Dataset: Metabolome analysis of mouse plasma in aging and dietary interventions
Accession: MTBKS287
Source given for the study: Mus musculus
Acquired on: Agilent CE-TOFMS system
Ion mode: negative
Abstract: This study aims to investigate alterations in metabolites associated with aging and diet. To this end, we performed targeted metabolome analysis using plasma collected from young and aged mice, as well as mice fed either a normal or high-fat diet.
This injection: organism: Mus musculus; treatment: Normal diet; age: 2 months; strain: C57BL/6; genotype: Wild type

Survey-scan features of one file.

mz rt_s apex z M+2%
60.185 381 6.8e3 - -
118.236 381 2.2e3 - -
61.948 383 1.5e3 - -
137.044 383 1.7e3 - -
61.154 384 2.5e3 - -
118.331 384 2.1e3 - -
61.528 384 1.8e3 - -
60.478 385 4.1e3 - -
61.318 385 2.2e3 - -
117.997 385 1.9e3 - -
121.907 385 1.5e3 - -
118.136 385 2.2e3 - -
121.625 385 1.7e3 - -
60.094 386 1.0e4 - -
60.292 386 5.7e3 - -
120.665 386 3.5e3 - -
118.755 386 1.9e3 - -
120.588 387 4.0e3 - -
121.240 387 2.4e3 - -
61.227 387 2.4e3 - -
118.199 387 2.2e3 - -
150.048 387 1.5e3 - -
121.356 387 2.1e3 - -
59.950 388 7.9e3 - -
120.332 388 5.3e3 - -
92.224 388 3.2e3 - -
123.990 388 2.0e3 - -
58.919 389 4.0e3 - -
118.527 389 2.0e3 - -
120.888 389 2.9e3 - -
120.933 389 2.7e3 - -
152.064 389 2.3e3 - -
121.856 389 1.5e3 - -
59.983 390 1.3e4 - -
120.741 390 3.1e3 - -
144.996 390 1.5e3 - -
59.797 391 1.0e4 - -
124.036 391 2.1e3 - -
60.646 392 3.4e3 - -
61.090 392 3.3e3 - -
